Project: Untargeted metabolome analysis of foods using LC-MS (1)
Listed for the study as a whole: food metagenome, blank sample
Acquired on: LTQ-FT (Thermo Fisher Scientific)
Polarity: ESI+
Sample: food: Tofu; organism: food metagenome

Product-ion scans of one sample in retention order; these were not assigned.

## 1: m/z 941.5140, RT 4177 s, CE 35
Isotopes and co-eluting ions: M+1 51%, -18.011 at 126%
| m/e | Abundance |
| ---: | ---: |
| 618.9164 | 1000 |

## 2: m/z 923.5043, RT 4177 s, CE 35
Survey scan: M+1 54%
| m/e | Abundance |
| ---: | ---: |
| 494.2549 | 571 |
| 741.5628 | 1000 |
| 757.7474 | 358 |
| 766.6277 | 612 |

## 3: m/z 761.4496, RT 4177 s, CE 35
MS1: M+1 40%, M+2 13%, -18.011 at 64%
| m/e | Abundance |
| ---: | ---: |
| 208.4957 | 1000 |
| 379.4269 | 592 |

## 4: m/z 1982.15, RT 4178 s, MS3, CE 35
| m/e | Abundance |
| ---: | ---: |
| 1622.6514 | 126 |
| 1810.2297 | 66 |
| 1862.9968 | 79 |
| 1900.9685 | 329 |
| 1912.8586 | 310 |
| 1915.8811 | 318 |
| 1937.4390 | 1000 |
| 1939.2271 | 553 |
| 1939.8853 | 128 |
| 1945.5876 | 94 |
| 1952.4255 | 77 |
| 1959.6394 | 67 |
| 1971.5801 | 105 |
| 1976.0227 | 130 |

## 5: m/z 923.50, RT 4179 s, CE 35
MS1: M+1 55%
| m/e | Abundance |
| ---: | ---: |
| 405.7304 | 322 |
| 661.5397 | 265 |
| 732.3104 | 299 |
| 905.9191 | 1000 |

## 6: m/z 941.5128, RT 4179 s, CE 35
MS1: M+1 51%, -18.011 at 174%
| m/e | Abundance |
| ---: | ---: |
| 421.8928 | 739 |
| 596.4741 | 725 |
| 865.7192 | 1000 |

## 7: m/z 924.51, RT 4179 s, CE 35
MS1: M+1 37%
| m/e | Abundance |
| ---: | ---: |
| 318.8929 | 610 |
| 725.2361 | 1000 |
| 906.7961 | 619 |

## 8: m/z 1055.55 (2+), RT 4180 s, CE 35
| m/e | Abundance |
| ---: | ---: |
| 1889.0505 | 410 |
| 1909.6400 | 101 |
| 1919.1569 | 1000 |
| 1926.6002 | 167 |
| 1927.4288 | 171 |
| 1934.1057 | 173 |
| 1941.8146 | 572 |
| 1946.4412 | 549 |
| 1955.1320 | 123 |
| 1964.0497 | 693 |
| 1968.3243 | 234 |
| 1985.1595 | 564 |
| 1992.8934 | 824 |
| 1998.8680 | 232 |

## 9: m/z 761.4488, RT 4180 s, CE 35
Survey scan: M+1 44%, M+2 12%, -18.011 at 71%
| m/e | Abundance |
| ---: | ---: |
| 307.0444 | 705 |
| 482.4322 | 161 |
| 570.0074 | 1000 |
| 586.5565 | 393 |
| 726.2603 | 750 |
| 744.6711 | 842 |

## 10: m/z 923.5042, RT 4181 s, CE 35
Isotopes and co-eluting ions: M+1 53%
| m/e | Abundance |
| ---: | ---: |
| 406.2974 | 149 |
| 672.6030 | 150 |
| 887.7192 | 349 |
| 906.6397 | 1000 |

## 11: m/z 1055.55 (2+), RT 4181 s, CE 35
| m/e | Abundance |
| ---: | ---: |
| 1736.9084 | 78 |
| 1905.3959 | 39 |
| 1912.9133 | 160 |
| 1920.0895 | 99 |
| 1944.6129 | 48 |
| 1958.3014 | 40 |
| 1961.1483 | 37 |
| 1968.9821 | 91 |
| 1970.1707 | 82 |
| 1973.1337 | 133 |
| 1977.4205 | 1000 |
| 1994.1156 | 221 |
| 1996.9650 | 37 |
| 1998.4138 | 104 |

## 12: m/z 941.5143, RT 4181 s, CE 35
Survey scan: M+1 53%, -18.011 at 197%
| m/e | Abundance |
| ---: | ---: |
| 901.3206 | 1000 |

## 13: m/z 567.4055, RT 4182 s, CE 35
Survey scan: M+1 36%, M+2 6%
| m/e | Abundance |
| ---: | ---: |
| 201.0512 | 124 |
| 214.9669 | 205 |
| 329.1673 | 239 |
| 408.3009 | 143 |
| 423.4847 | 1000 |
| 451.3867 | 187 |
| 475.0575 | 207 |
| 516.0753 | 364 |
| 531.0701 | 111 |
| 548.5640 | 117 |
| 549.2071 | 66 |

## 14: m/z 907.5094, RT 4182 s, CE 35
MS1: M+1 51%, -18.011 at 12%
| m/e | Abundance |
| ---: | ---: |
| 431.7581 | 750 |
| 716.7064 | 716 |
| 791.6929 | 1000 |

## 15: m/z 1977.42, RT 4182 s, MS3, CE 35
| m/e | Abundance |
| ---: | ---: |
| 1757.0579 | 71 |
| 1847.2664 | 239 |
| 1885.9695 | 209 |
| 1888.9021 | 173 |
| 1918.4082 | 302 |
| 1922.2507 | 177 |
| 1926.6096 | 157 |
| 1932.0120 | 713 |
| 1939.6047 | 88 |
| 1949.4260 | 593 |
| 1955.5305 | 473 |
| 1959.4404 | 113 |
| 1964.8237 | 1000 |
| 1969.4480 | 158 |

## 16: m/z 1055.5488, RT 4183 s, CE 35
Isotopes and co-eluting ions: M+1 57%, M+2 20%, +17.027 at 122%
| m/e | Abundance |
| ---: | ---: |
| 880.7744 | 752 |
| 1023.0320 | 1000 |
| 1037.8702 | 366 |

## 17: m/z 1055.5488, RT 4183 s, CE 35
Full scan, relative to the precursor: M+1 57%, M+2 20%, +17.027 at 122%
| m/e | Abundance |
| ---: | ---: |
| 366.0685 | 1000 |
| 438.5235 | 298 |
| 633.2892 | 151 |

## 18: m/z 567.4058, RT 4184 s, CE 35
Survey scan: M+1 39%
| m/e | Abundance |
| ---: | ---: |
| 191.1911 | 93 |
| 213.0559 | 143 |
| 297.3661 | 71 |
| 341.3445 | 101 |
| 383.1577 | 93 |
| 397.4469 | 71 |
| 423.2607 | 1000 |
| 521.4315 | 304 |
| 523.7130 | 180 |
| 546.3420 | 685 |
| 549.2811 | 225 |

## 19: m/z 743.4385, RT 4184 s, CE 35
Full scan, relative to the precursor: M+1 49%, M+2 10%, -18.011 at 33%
| m/e | Abundance |
| ---: | ---: |
| 442.4589 | 294 |
| 559.5351 | 196 |
| 582.6498 | 427 |
| 599.4969 | 179 |
| 600.5482 | 1000 |
| 664.4546 | 109 |
| 699.6375 | 199 |
| 726.9298 | 57 |

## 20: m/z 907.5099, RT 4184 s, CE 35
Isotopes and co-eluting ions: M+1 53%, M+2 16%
| m/e | Abundance |
| ---: | ---: |
| 481.4733 | 1000 |

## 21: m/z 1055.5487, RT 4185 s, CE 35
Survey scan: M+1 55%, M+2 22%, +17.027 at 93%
| m/e | Abundance |
| ---: | ---: |
| 739.7437 | 1000 |

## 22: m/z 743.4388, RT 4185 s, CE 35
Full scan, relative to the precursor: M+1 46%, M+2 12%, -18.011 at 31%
| m/e | Abundance |
| ---: | ---: |
| 336.4108 | 248 |
| 359.0671 | 168 |
| 378.2829 | 258 |
| 418.7079 | 56 |
| 476.8530 | 75 |
| 582.2931 | 458 |
| 600.0129 | 1000 |
| 600.7916 | 841 |
| 641.2720 | 426 |
| 703.6909 | 200 |
| 726.6190 | 315 |
| 727.3234 | 374 |
| 728.7247 | 156 |
| 735.4344 | 85 |

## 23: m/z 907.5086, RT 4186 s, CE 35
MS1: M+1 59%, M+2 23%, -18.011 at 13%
| m/e | Abundance |
| ---: | ---: |
| 395.6038 | 1000 |
| 411.2751 | 763 |

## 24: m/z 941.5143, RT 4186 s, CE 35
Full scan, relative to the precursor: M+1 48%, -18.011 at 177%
| m/e | Abundance |
| ---: | ---: |
| 746.8986 | 370 |
| 784.6074 | 1000 |

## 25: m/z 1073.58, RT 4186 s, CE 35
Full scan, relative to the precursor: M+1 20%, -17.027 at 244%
| m/e | Abundance |
| ---: | ---: |
| 555.6546 | 1000 |
| 828.3876 | 412 |
| 962.4209 | 658 |
| 1012.5640 | 877 |
| 1055.7810 | 838 |

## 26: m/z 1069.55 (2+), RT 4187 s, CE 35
| m/e | Abundance |
| ---: | ---: |
| 1831.4948 | 795 |
| 1895.2809 | 314 |
| 1896.6901 | 1000 |
| 1918.6337 | 454 |
| 1923.4446 | 788 |
| 1933.9427 | 296 |
| 1938.6676 | 228 |
| 1949.7605 | 270 |
| 1955.3259 | 203 |
| 1961.2234 | 497 |
| 1976.0294 | 169 |
| 1986.1447 | 200 |
| 1994.5828 | 291 |
| 1996.9510 | 260 |

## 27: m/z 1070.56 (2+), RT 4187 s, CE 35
| m/e | Abundance |
| ---: | ---: |
| 1832.9659 | 153 |
| 1885.2765 | 214 |
| 1890.0286 | 106 |
| 1926.9186 | 493 |
| 1935.6102 | 186 |
| 1941.2532 | 100 |
| 1944.7419 | 139 |
| 1956.6161 | 191 |
| 1969.2313 | 390 |
| 1970.0304 | 166 |
| 1971.8362 | 1000 |
| 1982.1158 | 136 |
| 1996.7413 | 709 |
| 1998.5568 | 106 |

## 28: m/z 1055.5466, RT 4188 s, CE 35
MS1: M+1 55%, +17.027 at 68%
| m/e | Abundance |
| ---: | ---: |
| 647.4744 | 418 |
| 711.4918 | 1000 |
| 894.1906 | 234 |
| 982.3347 | 472 |

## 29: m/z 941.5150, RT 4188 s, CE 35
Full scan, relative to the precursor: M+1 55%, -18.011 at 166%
| m/e | Abundance |
| ---: | ---: |
| 379.2424 | 680 |
| 598.4553 | 686 |
| 604.0023 | 422 |
| 633.8138 | 306 |
| 650.3388 | 281 |
| 906.4754 | 1000 |

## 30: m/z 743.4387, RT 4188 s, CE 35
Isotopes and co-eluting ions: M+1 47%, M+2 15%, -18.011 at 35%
| m/e | Abundance |
| ---: | ---: |
| 235.0270 | 149 |
| 307.1373 | 189 |
| 324.8875 | 241 |
| 424.0873 | 128 |
| 484.9352 | 405 |
| 497.1910 | 87 |
| 550.5280 | 76 |
| 552.7896 | 119 |
| 595.4389 | 98 |
| 600.0308 | 1000 |
| 600.7070 | 489 |
| 605.5602 | 152 |
| 663.4818 | 99 |
| 726.2818 | 261 |

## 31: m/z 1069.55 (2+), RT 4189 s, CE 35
| m/e | Abundance |
| ---: | ---: |
| 1848.8605 | 37 |
| 1854.3010 | 34 |
| 1876.8947 | 26 |
| 1933.6829 | 166 |
| 1936.8553 | 97 |
| 1942.9772 | 70 |
| 1945.2659 | 234 |
| 1946.7567 | 27 |
| 1949.4060 | 31 |
| 1957.2628 | 60 |
| 1979.6624 | 27 |
| 1986.1906 | 1000 |
| 1991.1838 | 34 |
| 1994.8036 | 50 |

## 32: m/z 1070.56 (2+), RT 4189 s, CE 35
| m/e | Abundance |
| ---: | ---: |
| 1883.1439 | 179 |
| 1886.7982 | 116 |
| 1916.6793 | 58 |
| 1917.5323 | 71 |
| 1941.3068 | 492 |
| 1951.1677 | 74 |
| 1967.5431 | 369 |
| 1969.2235 | 173 |
| 1980.3767 | 231 |
| 1985.6210 | 173 |
| 1990.0363 | 88 |
| 1992.6715 | 62 |
| 1993.9471 | 1000 |
| 1996.3928 | 157 |

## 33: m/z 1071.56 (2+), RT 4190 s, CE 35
| m/e | Abundance |
| ---: | ---: |
| 1897.1741 | 233 |
| 1899.5387 | 190 |
| 1902.2145 | 337 |
| 1932.5597 | 134 |
| 1936.6283 | 319 |
| 1942.6761 | 146 |
| 1948.7428 | 404 |
| 1962.0929 | 231 |
| 1968.7546 | 1000 |
| 1979.1398 | 182 |
| 1985.4169 | 208 |
| 1990.7672 | 94 |
| 1992.1337 | 445 |
| 1993.2897 | 357 |

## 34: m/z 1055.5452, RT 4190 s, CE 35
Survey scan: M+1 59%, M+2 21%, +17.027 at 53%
| m/e | Abundance |
| ---: | ---: |
| 402.1398 | 1000 |
| 803.7052 | 274 |

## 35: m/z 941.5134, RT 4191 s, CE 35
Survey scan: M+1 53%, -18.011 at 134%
| m/e | Abundance |
| ---: | ---: |
| 358.2043 | 396 |
| 812.4890 | 1000 |

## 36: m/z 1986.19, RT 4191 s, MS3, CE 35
| m/e | Abundance |
| ---: | ---: |
| 1882.9075 | 107 |
| 1884.2393 | 106 |
| 1907.7881 | 120 |
| 1933.9202 | 985 |
| 1936.1614 | 102 |
| 1937.7334 | 572 |
| 1940.2214 | 744 |
| 1944.9531 | 552 |
| 1951.5554 | 95 |
| 1957.4280 | 218 |
| 1959.4194 | 166 |
| 1964.4309 | 1000 |
| 1969.2839 | 936 |
| 1975.2332 | 135 |

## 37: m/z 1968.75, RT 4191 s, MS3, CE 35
| m/e | Abundance |
| ---: | ---: |
| 1754.0762 | 22 |
| 1851.1660 | 53 |
| 1869.2761 | 24 |
| 1873.0066 | 88 |
| 1878.7126 | 1000 |
| 1880.0845 | 71 |
| 1893.5493 | 26 |
| 1908.3596 | 84 |
| 1936.0764 | 49 |
| 1950.1482 | 27 |
| 1953.0400 | 20 |
| 1955.8809 | 228 |
| 1957.1787 | 20 |
| 1958.5696 | 40 |

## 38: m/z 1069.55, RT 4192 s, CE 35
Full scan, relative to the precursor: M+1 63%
| m/e | Abundance |
| ---: | ---: |
| 507.2922 | 1000 |

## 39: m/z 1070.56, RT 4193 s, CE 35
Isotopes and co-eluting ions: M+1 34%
| m/e | Abundance |
| ---: | ---: |
| 423.2850 | 558 |
| 451.7335 | 283 |
| 537.6232 | 126 |
| 566.8511 | 145 |
| 581.3734 | 382 |
| 724.2260 | 241 |
| 725.1759 | 1000 |
| 742.9183 | 283 |
| 760.9197 | 262 |
| 889.3079 | 143 |
| 907.2428 | 131 |
| 922.6285 | 364 |
| 923.3168 | 417 |
| 1050.8744 | 251 |

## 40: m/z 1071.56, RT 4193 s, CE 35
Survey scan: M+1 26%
| m/e | Abundance |
| ---: | ---: |
| 773.3447 | 499 |
| 803.5707 | 200 |
| 883.3357 | 308 |
| 1052.8225 | 840 |
| 1064.5518 | 1000 |

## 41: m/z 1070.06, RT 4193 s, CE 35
| m/e | Abundance |
| ---: | ---: |
| 397.4757 | 240 |
| 441.1459 | 105 |
| 473.7388 | 153 |
| 581.4692 | 181 |
| 595.8514 | 131 |
| 725.3150 | 203 |
| 741.4818 | 195 |
| 743.0053 | 441 |
| 826.8146 | 122 |
| 827.7441 | 207 |
| 855.2581 | 113 |
| 907.0758 | 365 |
| 923.3640 | 1000 |
| 973.8296 | 109 |

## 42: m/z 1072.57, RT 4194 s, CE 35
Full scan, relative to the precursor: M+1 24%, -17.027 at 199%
| m/e | Abundance |
| ---: | ---: |
| 718.4980 | 830 |
| 777.8334 | 351 |
| 935.0952 | 1000 |

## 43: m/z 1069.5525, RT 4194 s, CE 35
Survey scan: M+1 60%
| m/e | Abundance |
| ---: | ---: |
| 1032.9799 | 1000 |

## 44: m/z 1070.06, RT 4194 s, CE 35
| m/e | Abundance |
| ---: | ---: |
| 422.9481 | 245 |
| 566.8275 | 265 |
| 567.4951 | 521 |
| 676.8882 | 305 |
| 725.2961 | 712 |
| 737.9695 | 172 |
| 742.3284 | 190 |
| 761.0742 | 617 |
| 895.9437 | 168 |
| 922.6171 | 1000 |
| 923.6814 | 283 |
| 955.9381 | 657 |
| 983.1594 | 356 |
| 1015.9424 | 261 |

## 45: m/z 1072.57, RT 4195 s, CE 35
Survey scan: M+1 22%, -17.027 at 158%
| m/e | Abundance |
| ---: | ---: |
| 637.9965 | 409 |
| 1054.5920 | 1000 |

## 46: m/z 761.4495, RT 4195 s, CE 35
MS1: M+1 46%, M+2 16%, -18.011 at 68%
| m/e | Abundance |
| ---: | ---: |
| 374.9769 | 467 |
| 404.2142 | 1000 |

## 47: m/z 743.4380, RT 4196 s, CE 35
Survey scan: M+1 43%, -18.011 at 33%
| m/e | Abundance |
| ---: | ---: |
| 248.0616 | 204 |
| 271.2404 | 164 |
| 481.9229 | 284 |
| 581.4683 | 272 |
| 599.4272 | 660 |
| 690.0983 | 354 |
| 725.3289 | 1000 |

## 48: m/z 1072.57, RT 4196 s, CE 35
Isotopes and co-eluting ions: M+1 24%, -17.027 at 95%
| m/e | Abundance |
| ---: | ---: |
| 500.6639 | 505 |
| 933.7849 | 1000 |

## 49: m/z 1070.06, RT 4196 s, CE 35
| m/e | Abundance |
| ---: | ---: |
| 405.2123 | 164 |
| 567.2775 | 283 |
| 581.3407 | 278 |
| 585.2771 | 140 |
| 687.5872 | 75 |
| 725.1667 | 479 |
| 730.7227 | 51 |
| 731.3475 | 85 |
| 743.3275 | 290 |
| 889.2477 | 67 |
| 905.1569 | 62 |
| 923.3124 | 1000 |
| 955.8622 | 78 |
| 973.7744 | 72 |

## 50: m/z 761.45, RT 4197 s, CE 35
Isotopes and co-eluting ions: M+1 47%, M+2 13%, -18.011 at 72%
| m/e | Abundance |
| ---: | ---: |
| 563.2989 | 812 |
| 686.6954 | 1000 |

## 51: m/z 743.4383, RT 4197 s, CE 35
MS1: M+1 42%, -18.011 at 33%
| m/e | Abundance |
| ---: | ---: |
| 217.0023 | 81 |
| 405.3273 | 174 |
| 437.3455 | 381 |
| 443.2820 | 358 |
| 471.2968 | 156 |
| 475.4579 | 192 |
| 495.9149 | 81 |
| 516.5422 | 301 |
| 554.3845 | 380 |
| 567.3989 | 211 |
| 599.3740 | 1000 |
| 611.2422 | 351 |
| 695.6049 | 103 |
| 725.2855 | 131 |

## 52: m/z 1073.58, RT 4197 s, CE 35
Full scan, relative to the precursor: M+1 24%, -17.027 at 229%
| m/e | Abundance |
| ---: | ---: |
| 329.3682 | 344 |
| 423.4109 | 674 |
| 818.7054 | 546 |
| 1027.7529 | 1000 |

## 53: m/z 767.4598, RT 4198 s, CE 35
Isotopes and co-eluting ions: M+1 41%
| m/e | Abundance |
| ---: | ---: |
| 239.9328 | 410 |
| 423.3848 | 630 |
| 595.4280 | 979 |
| 596.2140 | 246 |
| 631.9326 | 1000 |
| 675.5642 | 236 |
| 723.2385 | 960 |

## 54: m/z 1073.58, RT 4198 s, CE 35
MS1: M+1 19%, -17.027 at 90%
| m/e | Abundance |
| ---: | ---: |
| 861.8700 | 631 |
| 920.8873 | 878 |
| 997.8093 | 1000 |

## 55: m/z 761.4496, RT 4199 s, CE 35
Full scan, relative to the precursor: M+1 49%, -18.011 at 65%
| m/e | Abundance |
| ---: | ---: |
| 264.1458 | 418 |
| 515.8859 | 544 |
| 653.8699 | 400 |
| 746.7442 | 1000 |

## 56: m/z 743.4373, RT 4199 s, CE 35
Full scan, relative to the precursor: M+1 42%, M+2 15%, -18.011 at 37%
| m/e | Abundance |
| ---: | ---: |
| 533.6772 | 224 |
| 546.7217 | 1000 |
| 563.7428 | 573 |
| 599.1649 | 748 |
| 664.3311 | 104 |

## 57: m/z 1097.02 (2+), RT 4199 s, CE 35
| m/e | Abundance |
| ---: | ---: |
| 1809.5350 | 187 |
| 1896.4213 | 155 |
| 1913.0641 | 58 |
| 1947.1454 | 108 |
| 1950.7699 | 116 |
| 1958.6218 | 74 |
| 1966.8201 | 91 |
| 1968.4186 | 55 |
| 1984.3263 | 684 |
| 1988.8308 | 1000 |
| 1992.9525 | 174 |
| 1995.4109 | 188 |
| 1996.4449 | 56 |
| 1997.0505 | 63 |

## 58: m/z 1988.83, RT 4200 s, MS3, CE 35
| m/e | Abundance |
| ---: | ---: |
| 1873.8362 | 65 |
| 1904.7346 | 81 |
| 1908.2991 | 303 |
| 1920.5798 | 281 |
| 1928.9282 | 51 |
| 1951.4426 | 164 |
| 1952.6943 | 36 |
| 1957.3691 | 90 |
| 1958.3003 | 39 |
| 1967.9382 | 60 |
| 1972.3752 | 85 |
| 1975.2546 | 161 |
| 1979.9998 | 407 |
| 1981.0566 | 1000 |

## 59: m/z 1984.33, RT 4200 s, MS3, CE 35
| m/e | Abundance |
| ---: | ---: |
| 1784.6113 | 135 |
| 1859.3708 | 376 |
| 1869.3914 | 141 |
| 1878.7710 | 411 |
| 1915.2039 | 288 |
| 1928.4563 | 532 |
| 1931.5505 | 151 |
| 1938.7234 | 183 |
| 1940.9146 | 313 |
| 1949.8582 | 180 |
| 1956.9365 | 625 |
| 1974.7805 | 1000 |
| 1978.3147 | 441 |
| 1980.0945 | 521 |

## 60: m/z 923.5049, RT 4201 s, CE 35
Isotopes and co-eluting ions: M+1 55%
| m/e | Abundance |
| ---: | ---: |
| 423.3929 | 881 |
| 549.5847 | 232 |
| 566.5743 | 1000 |
| 581.3405 | 579 |
| 725.5922 | 190 |
